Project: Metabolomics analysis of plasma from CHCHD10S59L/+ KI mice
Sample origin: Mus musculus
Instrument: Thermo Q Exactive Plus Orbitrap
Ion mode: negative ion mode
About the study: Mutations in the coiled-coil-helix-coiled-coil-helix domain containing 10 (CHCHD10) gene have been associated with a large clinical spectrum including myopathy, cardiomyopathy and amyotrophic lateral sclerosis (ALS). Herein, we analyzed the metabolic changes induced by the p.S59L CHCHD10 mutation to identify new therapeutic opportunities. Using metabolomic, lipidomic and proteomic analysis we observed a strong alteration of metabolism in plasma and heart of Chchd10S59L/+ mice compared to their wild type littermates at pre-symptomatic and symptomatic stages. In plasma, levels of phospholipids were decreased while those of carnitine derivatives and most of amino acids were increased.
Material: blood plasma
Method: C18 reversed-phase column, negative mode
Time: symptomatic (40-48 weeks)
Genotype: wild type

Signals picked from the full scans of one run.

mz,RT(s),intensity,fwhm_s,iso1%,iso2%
115.932,664,1.6e5,3,-,-
290.029,664,1.6e5,9,-,-
112.997,664,1.3e5,3,-,-
115.907,664,1.3e5,2,-,-
271.156,664,1.2e5,5,-,-
299.187,665,2.2e5,5,20,-
210.150,665,3.1e5,3,-,-
431.229,666,5.2e5,6,26,-
269.140,666,1.7e5,7,-,-
114.989,666,1.6e5,8,-,-
367.224,666,1.5e5,3,27,-
612.317,666,2.6e5,10,33,-
255.160,666,2.4e5,4,17,-
392.206,666,2.1e5,6,-,-
453.211,666,1.4e5,6,-,-
118.926,666,3.0e5,1,-,-
223.134,667,8.6e5,3,13,-
343.213,667,2.8e5,7,23,-
309.208,667,1.9e5,3,26,-
592.290,667,1.4e5,4,29,-
309.171,668,2.7e5,4,21,-
225.113,668,3.6e5,3,12,-
285.171,668,2.7e5,5,18,-
409.272,668,1.9e5,3,33,-
367.261,668,1.4e5,3,-,-
344.999,668,1.3e5,2,-,-
191.107,669,2.6e5,4,15,-
173.118,669,6.2e5,10,10,-
171.102,669,2.7e5,8,-,-
381.085,669,2.3e5,3,21,-
483.218,669,2.1e5,3,-,-
319.114,670,8.7e5,4,17,-
387.102,670,3.7e5,4,14,-
313.098,670,2.8e5,3,18,-
214.145,670,2.3e5,4,-,-
357.204,670,2.1e5,4,-,-
463.194,670,1.6e5,4,-,-
395.206,670,4.3e5,8,26,-
323.148,670,6.4e5,4,16,-
287.187,670,2.3e5,4,20,-
391.136,670,1.8e5,3,-,-
373.141,670,1.5e5,2,-,-
239.129,671,2.3e5,5,-,-
533.197,671,1.6e5,7,-,-
465.209,671,3.9e5,8,-,-
345.229,671,2.6e5,11,-,-
522.356,671,2.3e5,3,27,-
241.054,671,1.3e5,9,-,-
146.938,672,3.3e5,114,-,-
270.208,672,2.2e5,4,22,-
241.145,672,2.1e5,8,-,-
331.192,672,2.2e5,3,27,-
199.043,673,4.9e5,10,-,-
342.229,673,1.4e5,4,25,-
187.133,673,7.2e5,3,11,-
253.145,673,3.2e5,4,17,-
255.122,673,2.0e5,3,-,-
118.926,673,3.2e5,5,-,-
146.960,674,5.8e5,21,-,-
660.169,674,1.3e5,5,-,-
287.151,674,1.7e5,5,-,-
329.177,674,1.6e5,3,-,-
228.974,674,2.3e5,4,-,-
84.989,675,3.6e5,9,-,-
393.190,675,1.3e5,9,-,-
488.239,675,1.8e5,3,-,-
317.197,675,1.5e5,3,25,-
506.197,675,7.3e5,3,34,9
374.245,675,6.6e5,3,22,-
259.192,675,5.3e5,3,16,-
333.169,675,3.8e5,5,17,-
372.240,675,2.9e5,4,-,-
307.192,675,1.4e5,6,-,-
211.134,676,5.5e5,4,-,-
213.149,676,7.9e5,4,14,-
325.203,676,5.1e5,14,-,-
114.989,676,1.5e5,14,-,-
358.261,676,3.1e5,7,-,-
117.918,677,7.2e5,14,-,-
190.928,677,4.8e5,140,-,-
354.229,677,2.1e5,4,28,-
223.134,677,1.9e5,3,19,-
283.153,677,8.4e5,3,13,-
118.926,677,2.7e5,2,-,-
289.203,678,3.8e5,3,18,-
351.141,678,3.4e5,3,-,-
237.150,678,2.5e5,3,-,-
199.134,678,2.2e5,3,-,-
227.129,678,6.5e5,3,13,-
270.172,678,1.9e5,4,-,-
324.180,678,1.3e5,3,-,-
662.294,679,1.5e5,5,39,-
326.904,679,1.6e5,71,-,-
545.280,679,2.5e5,4,37,-
375.104,680,2.9e5,3,-,-
154.063,680,1.7e5,3,-,-
339.054,680,1.3e5,3,-,-
134.986,680,4.9e5,5,-,-
118.926,681,3.2e5,3,-,-
155.143,681,1.3e5,6,-,-
467.122,681,1.9e5,3,-,-
405.151,681,7.7e5,4,25,-
473.139,681,3.1e5,3,19,20
399.134,681,2.5e5,3,32,-
342.229,681,1.6e5,5,-,-
242.140,681,1.6e5,9,-,-
338.234,682,1.3e5,5,-,-
115.932,682,1.3e5,2,-,-
374.255,682,2.2e5,6,-,-
235.134,682,2.0e5,2,-,-
313.203,682,1.7e5,5,-,-
587.360,682,6.4e5,2,36,-
329.153,682,3.2e5,3,23,34
433.094,682,2.4e5,3,-,-
283.192,682,2.0e5,7,-,-
677.330,682,1.9e5,2,27,-
438.099,682,1.8e5,2,26,-
353.198,682,1.4e5,5,-,-
627.097,682,1.4e5,4,-,-
653.329,682,1.3e5,2,-,-
117.918,683,7.4e5,9,-,-
423.135,683,6.7e5,3,20,-
393.102,683,6.4e5,2,20,7
491.122,683,4.9e5,3,27,-
351.135,683,4.8e5,2,18,27
609.342,683,4.2e5,2,50,-
559.109,683,3.0e5,3,25,-
376.099,683,2.3e5,2,24,-
633.115,683,2.2e5,3,-,-
419.123,683,1.8e5,2,-,-
71.012,683,1.3e5,32,-,-
287.151,683,1.2e5,5,-,-
565.126,683,4.1e5,3,31,-
118.926,683,3.3e5,3,-,-
327.180,683,2.0e5,3,-,-
341.198,683,3.0e5,4,-,-
179.107,684,1.7e5,3,-,-
323.223,685,3.7e5,3,21,-
296.186,685,1.4e5,5,-,-
146.960,685,6.3e5,12,-,-
344.245,685,5.0e5,3,19,-
497.233,685,1.6e5,3,38,-
411.287,685,6.8e5,3,29,-
359.208,685,2.3e5,5,-,-
285.165,685,1.9e5,3,-,-
239.159,685,1.3e5,3,-,-
132.922,686,7.1e5,14,-,-
664.310,686,3.0e5,5,45,-
292.154,686,2.6e5,3,-,-
287.223,686,2.1e5,7,24,-
340.213,686,1.9e5,4,-,-
255.161,686,2.0e5,4,27,-
309.171,686,5.3e5,7,-,-
732.297,686,1.3e5,4,40,-
211.134,687,2.6e5,4,-,-
230.986,687,2.3e5,7,-,-
258.916,687,1.4e5,56,-,-
331.213,687,2.2e5,4,21,-
367.174,687,1.5e5,4,-,-
662.294,687,2.5e5,6,34,-
341.245,688,7.1e5,4,19,-
335.148,688,1.6e5,8,-,-
267.161,689,5.0e5,9,-,-
342.229,689,2.7e5,4,25,-
327.113,689,3.3e5,3,21,-
118.926,689,3.3e5,5,-,-
256.903,689,1.8e5,7,-,-
401.117,689,4.7e5,3,18,-
395.100,689,2.5e5,3,19,-
469.105,689,2.3e5,3,27,-
254.906,689,1.9e5,7,-,-
114.989,689,1.6e5,7,-,-
463.088,689,1.6e5,3,-,-
225.150,690,1.8e5,3,-,-
411.287,690,5.4e5,3,24,-
347.185,690,4.1e5,4,-,-
284.224,690,2.7e5,3,18,-
497.233,690,1.3e5,3,-,-
351.179,690,3.4e5,5,19,-
353.234,691,3.7e5,8,22,-
118.926,691,3.3e5,3,-,-
356.245,692,8.2e5,16,-,-
309.208,692,6.8e5,9,-,-
377.195,692,1.4e5,8,-,-
242.082,692,1.4e5,3,-,-
405.265,692,1.2e5,3,-,-
399.203,693,2.1e5,4,-,-
431.229,693,1.7e5,4,-,-
310.211,693,1.6e5,5,-,-
355.250,693,1.3e5,5,-,-
228.160,694,2.4e5,4,-,-
259.192,694,1.7e5,6,-,-
453.287,694,7.2e5,5,29,6
295.154,694,1.8e5,6,-,-
407.281,694,1.6e5,5,33,-
475.269,695,2.4e5,2,27,-
349.203,695,2.2e5,5,27,-
118.926,695,3.0e5,3,-,-
326.234,695,1.5e5,5,-,-
117.918,695,7.5e5,9,-,-
157.086,695,2.2e5,13,-,-
187.133,695,6.7e5,11,-,-
303.218,695,2.4e5,4,-,-
341.234,695,1.6e5,5,21,-
338.196,696,3.9e5,3,31,-
357.248,696,1.9e5,16,-,-
201.149,696,3.9e5,4,13,-
297.169,696,1.7e5,3,-,-
316.185,696,1.3e5,4,-,-
354.229,697,2.3e5,3,22,-
387.240,697,4.4e5,4,21,-
283.156,697,2.0e5,3,-,-
114.989,697,1.8e5,14,-,-
351.180,698,5.2e5,4,26,-
302.026,698,5.3e5,9,15,-
492.355,698,1.8e5,3,26,-
253.145,698,1.8e5,3,-,-
293.213,698,1.8e5,4,-,-
419.167,698,1.7e5,4,22,-
451.271,698,1.3e5,4,29,-
511.249,699,2.9e5,3,32,-
373.224,699,1.3e5,6,-,-
420.251,699,1.3e5,4,-,-
287.187,699,1.2e5,4,-,-
395.206,699,2.3e5,5,21,-
379.211,699,1.5e5,4,-,-
311.223,699,7.4e5,5,22,-
307.192,699,7.1e5,7,18,-
304.023,699,2.0e5,9,-,-
245.176,699,1.9e5,3,-,-
375.180,699,1.3e5,4,-,-
208.098,700,2.0e5,3,-,-
118.926,700,3.1e5,3,-,-
343.250,701,5.2e5,12,-,-
213.149,701,2.7e5,7,-,-
118.926,701,3.1e5,1,-,-
394.891,701,1.9e5,116,-,-
411.238,701,1.7e5,6,-,-
273.208,702,7.4e5,4,21,-
316.250,702,8.6e5,4,23,-
241.145,702,3.6e5,5,-,-
118.926,703,2.9e5,4,-,-
251.166,703,1.4e5,4,-,-
351.218,703,2.3e5,7,-,-
313.203,703,2.0e5,5,-,-
286.052,703,1.8e5,3,-,-
385.235,703,1.6e5,8,27,-
333.137,703,1.6e5,11,-,-
257.049,703,3.7e5,3,-,-
146.960,704,5.7e5,13,-,-
283.192,704,1.6e5,10,-,-
193.087,704,3.0e5,5,-,-
345.229,704,1.3e5,5,-,-
342.229,704,1.3e5,4,-,-
117.918,704,7.8e5,16,-,-
146.923,704,1.3e5,10,-,-
331.250,704,1.2e5,3,-,-
132.922,705,7.9e5,17,-,-
90.932,705,3.7e5,71,-,-
511.249,705,3.0e5,3,38,-
315.218,705,2.1e5,3,-,-
351.179,705,4.2e5,3,18,-
255.124,705,1.7e5,5,-,-
339.218,705,4.1e5,6,-,-
365.195,706,5.5e5,4,17,-
433.182,706,1.9e5,3,-,-
298.239,706,1.4e5,3,-,-
415.133,706,1.8e5,4,21,-
341.129,706,1.8e5,2,-,-
347.146,707,4.2e5,3,-,-
341.161,707,1.4e5,3,-,-
118.926,707,2.7e5,2,-,-
523.262,708,2.0e5,3,-,-
455.275,708,4.2e5,3,24,-
360.276,708,3.5e5,3,26,-
269.176,709,3.0e5,5,17,-
118.926,709,2.6e5,2,-,-
113.988,711,5.3e5,67,-,-
366.266,711,1.4e5,4,29,-
132.922,711,8.0e5,6,-,-
146.960,712,5.8e5,6,-,-
370.260,712,1.4e5,5,-,-
358.261,712,5.6e5,4,25,-
253.181,712,1.6e5,4,-,-
333.208,712,1.4e5,5,23,-
279.161,713,4.4e5,3,-,-
241.181,713,7.7e5,5,-,-
423.199,713,2.2e5,4,23,-
284.224,713,1.6e5,3,-,-
445.183,713,1.5e5,4,27,-
355.211,713,7.3e5,3,16,-
578.311,713,6.0e5,7,-,-
377.195,713,4.4e5,4,24,-
118.926,713,3.0e5,5,-,-
197.118,713,1.3e5,3,-,-
427.166,714,1.7e5,3,-,-
242.184,714,1.5e5,5,-,-
569.158,714,1.4e5,2,-,-
349.203,714,1.3e5,4,-,-
311.185,714,5.8e5,3,19,-
501.170,714,2.7e5,3,22,-
379.172,714,2.5e5,3,-,-
495.153,714,1.4e5,3,-,-
433.183,715,6.5e5,4,24,-
114.933,715,5.7e5,17,-,-
581.330,715,2.4e5,5,25,-
146.923,715,1.4e5,57,-,-
169.086,715,1.3e5,9,-,-
648.315,716,1.8e5,3,34,-
115.907,716,1.4e5,6,-,-
580.327,716,8.6e5,4,-,-
283.153,717,1.9e5,3,-,-
360.276,717,7.9e5,3,19,-
118.926,717,2.7e5,5,-,-
579.314,717,2.1e5,9,-,-
301.239,717,3.3e5,3,19,-
358.261,718,6.6e5,3,20,-
201.149,718,4.6e5,12,-,-
270.208,718,1.5e5,3,-,-
117.918,719,7.5e5,5,-,-
327.218,720,6.2e5,4,20,-
447.199,720,6.5e5,4,26,-
239.165,720,2.3e5,3,-,-
239.067,720,2.0e5,3,-,-
347.148,720,1.2e5,4,-,-
391.138,721,3.2e5,5,32,-
515.186,721,2.8e5,4,22,-
279.160,721,2.5e5,4,-,-
439.166,721,1.9e5,4,-,-
441.181,721,1.7e5,4,-,-
459.125,721,1.5e5,3,-,-
583.174,721,1.5e5,3,-,-
355.211,721,6.9e5,3,21,-
445.183,721,5.0e5,5,22,-
423.199,721,2.3e5,3,29,-
209.118,721,2.2e5,3,-,-
513.170,721,2.0e5,5,31,-
359.208,721,2.1e5,4,-,-
227.165,722,3.2e5,3,10,-
353.234,722,2.5e5,7,-,-
241.181,722,3.5e5,4,16,-
118.926,722,2.6e5,4,-,-
359.245,722,2.4e5,5,-,-
132.922,723,7.7e5,26,-,-
224.056,723,1.5e5,10,-,-
285.208,723,3.1e5,4,25,-
283.192,723,4.9e5,4,16,-
380.281,724,2.0e5,6,-,-
114.933,724,4.9e5,2,-,-
211.134,724,1.5e5,3,-,-
313.239,725,5.2e5,7,22,-
361.162,725,3.3e5,3,22,-
429.149,725,1.7e5,3,-,-
295.192,725,1.3e5,7,-,-
341.234,726,2.0e5,9,-,-
367.192,726,1.9e5,4,23,-
384.276,726,1.8e5,4,-,-
344.980,726,1.5e5,6,-,-
340.250,726,1.5e5,3,-,-
115.907,727,1.5e5,2,-,-
112.972,727,1.3e5,3,-,-
255.070,727,1.7e5,9,-,-
280.983,727,1.5e5,5,-,-
441.316,728,2.4e5,36,-,-
345.132,728,2.9e5,4,-,-
483.363,728,1.8e5,25,-,-
475.269,729,1.6e5,3,46,-
407.281,729,5.0e5,3,39,-
375.255,729,1.9e5,2,29,-
453.287,729,2.8e5,3,30,-
229.144,729,1.7e5,3,-,-
268.200,730,1.5e5,5,-,-
365.195,730,1.4e5,5,-,-
117.918,730,7.6e5,7,-,-
221.155,730,2.4e5,3,-,-
451.230,730,1.7e5,3,27,-
365.141,730,1.7e5,40,27,-
383.242,731,5.6e5,3,28,-
298.979,731,1.8e5,9,-,-
209.118,731,1.2e5,2,-,-
241.181,731,2.7e5,3,24,-
325.239,731,1.9e5,3,31,-
298.239,731,1.3e5,3,-,-
267.197,731,8.1e5,4,-,-
201.113,731,2.3e5,4,-,-
112.996,732,1.3e5,1,-,-
255.197,732,7.9e5,5,18,-
301.239,732,4.6e5,6,22,-
377.195,732,2.5e5,4,24,-
582.342,732,2.3e5,4,-,-
320.187,732,1.6e5,3,-,-
415.271,732,4.1e5,4,37,-
118.926,732,3.0e5,12,-,-
379.211,732,2.5e5,3,-,-
323.185,732,1.3e5,3,-,-
269.213,733,5.7e5,5,19,-
337.200,733,1.6e5,3,-,-
325.200,734,2.1e5,4,-,-
114.933,734,4.5e5,3,-,-
553.204,735,1.9e5,3,26,-
